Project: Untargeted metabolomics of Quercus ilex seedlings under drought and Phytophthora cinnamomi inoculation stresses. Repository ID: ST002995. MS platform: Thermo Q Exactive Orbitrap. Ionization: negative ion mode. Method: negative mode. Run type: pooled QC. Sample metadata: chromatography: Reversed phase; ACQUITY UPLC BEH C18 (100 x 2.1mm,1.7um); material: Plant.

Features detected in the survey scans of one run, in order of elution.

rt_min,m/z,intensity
7.36,709.3799,5.0e5
7.37,243.1599,1.8e6
7.37,577.1605,1.3e6
7.37,483.1858,1.3e6
7.37,531.2416,1.2e6
7.37,463.2546,1.1e6
7.37,529.2271,5.7e5
7.37,417.2126,5.5e5
7.37,196.8947,4.8e5
7.38,597.2913,3.8e6
7.38,445.2073,3.4e6
7.38,543.1843,1.9e6
7.38,635.3258,1.2e6
7.38,469.2289,1.1e6
7.38,551.2136,9.8e5
7.38,389.1815,8.8e5
7.38,481.1858,7.4e5
7.38,665.2754,5.5e5
7.38,537.2161,4.7e5
7.40,535.2754,1.5e6
7.40,333.1375,1.4e6
7.40,599.2128,1.4e6
7.40,489.2343,1.3e6
7.40,621.2161,1.0e6
7.40,569.2234,9.8e5
7.40,223.0974,7.4e5
7.40,527.2494,7.4e5
7.40,499.2548,6.0e5
7.40,415.1609,6.0e5
7.40,733.3071,5.9e5
7.40,501.2344,4.7e5
7.41,233.0850,3.0e6
7.41,535.2014,7.2e5
7.41,691.2962,4.7e5
7.42,293.0877,2.4e6
7.42,613.2860,1.1e6
7.42,507.2402,1.1e6
7.44,483.2003,4.0e6
7.44,629.2045,1.8e6
7.44,565.1591,1.7e6
7.44,89.0243,1.7e6
7.44,613.1878,1.1e6
7.44,421.2805,1.1e6
7.44,101.0243,1.0e6
7.44,149.0452,7.0e5
7.44,549.2338,6.1e5
7.44,731.3490,5.9e5
7.44,717.3701,5.9e5
7.44,159.1025,5.6e5
7.44,199.1338,4.9e5
7.44,623.1859,4.3e5
7.45,405.2855,3.9e6
7.45,647.3280,3.8e6
7.45,617.3174,2.0e6
7.45,489.2682,1.2e6
7.45,255.1600,1.2e6
7.45,481.1714,8.7e5
7.45,643.2780,7.6e5
7.45,628.1738,6.4e5
7.45,495.1874,4.7e5
7.46,551.2496,5.0e6
7.46,373.1500,2.8e6
7.46,513.2312,2.4e6
7.46,291.1213,1.9e6
7.46,389.0803,1.4e6
7.46,473.2730,1.3e6
7.46,581.2601,1.2e6
7.46,441.1376,1.1e6
7.46,685.3795,7.8e5
7.46,367.1158,7.2e5
7.46,657.1818,6.7e5
7.46,619.2370,6.4e5
7.46,359.1084,5.1e5
7.48,569.3539,3.3e6
7.48,537.2340,2.4e6
7.48,305.0769,1.8e6
7.48,509.2390,1.7e6
7.48,283.0950,1.5e6
7.48,567.2433,1.4e6
7.48,637.3414,1.4e6
7.48,565.2494,1.2e6
7.48,315.0760,1.2e6
7.48,371.2435,7.0e5
7.48,457.0678,6.7e5
7.48,383.0633,6.7e5
7.48,605.2219,6.6e5
7.48,373.0643,6.1e5
7.48,555.2443,5.9e5
7.48,623.2319,5.2e5
7.48,270.0958,5.0e5
7.48,325.0356,4.5e5
7.49,655.3331,3.7e6
7.49,479.1557,2.1e6
7.49,411.0694,1.6e6
7.49,593.1300,1.3e6
7.49,297.0765,1.0e6
7.49,639.2449,6.2e5
7.49,539.2128,5.6e5
7.49,419.1923,5.2e5
7.50,507.2234,1.1e6
7.50,228.1603,1.0e6
7.50,505.2082,7.1e5
7.50,553.2654,6.0e5
7.52,531.2436,6.1e5
7.52,477.2339,6.1e5
7.53,645.2739,8.9e5
7.53,627.2637,6.5e5
7.53,379.2699,5.8e5
7.55,577.2863,4.6e6
7.55,589.2109,2.8e6
7.55,611.3069,1.6e6
7.55,459.2236,1.3e6
7.55,547.2391,1.1e6
7.55,527.2111,6.9e5
7.55,573.1948,6.4e5
7.55,118.9266,6.1e5
7.55,539.2707,5.0e5
7.55,515.2106,5.0e5
7.56,505.2290,4.7e6
7.56,539.2494,1.6e6
7.56,795.2867,1.0e6
7.56,569.2601,9.6e5
7.56,573.2162,8.4e5
7.57,225.1131,2.2e6
7.57,749.1334,1.7e6
7.57,755.1613,1.1e6
7.57,483.2231,6.9e5
7.57,703.1276,5.8e5
7.57,499.2550,4.6e5
7.59,613.1920,3.7e6
7.59,569.3540,3.1e6
7.59,545.2004,1.1e6
7.59,513.2313,1.0e6
7.59,479.2134,9.3e5
7.59,315.1812,8.2e5
7.59,501.1613,8.1e5
7.59,483.2005,6.0e5
7.59,579.1742,5.4e5
7.59,629.2044,4.7e5
7.59,573.2910,4.6e5
7.59,553.2285,4.6e5
7.60,667.2215,8.7e5
7.60,446.2475,6.8e5
7.61,617.3174,1.9e6
7.61,685.3800,9.9e5
7.61,675.2289,7.7e5
7.61,643.2019,6.8e5
7.61,113.1532,5.1e5
7.61,359.1710,4.6e5
7.63,267.1236,4.3e6
7.63,469.2288,1.5e6
7.63,461.2030,1.4e6
7.63,289.1057,6.2e5
7.63,145.9307,5.7e5
7.63,405.2127,5.0e5
7.64,507.2441,4.1e6
7.64,567.2080,1.0e6
7.64,575.2315,5.7e5
7.64,343.0455,5.2e5
7.65,509.1659,9.8e5
7.65,537.2171,9.4e5
7.65,711.3957,9.1e5
7.65,597.2548,7.1e5
7.65,521.1293,6.0e5
7.65,365.1368,6.0e5
7.65,605.2603,4.8e5
7.65,385.1502,4.8e5
7.65,223.0974,4.6e5
7.67,101.9336,2.2e6
7.67,577.2109,1.5e6
7.67,575.2498,1.1e6
7.67,463.2554,8.1e5
7.68,637.2110,1.7e6
7.68,443.2285,1.4e6
7.68,563.2348,1.1e6
7.71,301.1654,8.9e5
7.71,551.2485,6.5e5
7.72,483.1866,4.3e6
7.72,209.0817,1.7e6
7.72,495.2349,1.0e6
7.72,635.3264,6.7e5
7.72,553.2862,6.4e5
7.72,551.1732,5.6e5
7.72,323.0745,5.5e5
7.72,521.3321,5.3e5
7.74,523.2390,1.9e6
7.74,755.1614,8.9e5
7.74,537.2908,8.7e5
7.74,503.2499,6.8e5
7.74,591.2261,4.9e5
7.74,780.0446,4.7e5
7.74,283.1548,4.5e5
7.75,495.1871,3.7e6
7.75,473.2729,3.2e6
7.75,78.9590,2.2e6
7.75,315.1811,1.6e6
7.75,491.2316,1.0e6
7.75,383.1684,8.4e5
7.75,271.1550,7.8e5
7.75,435.2241,7.6e5
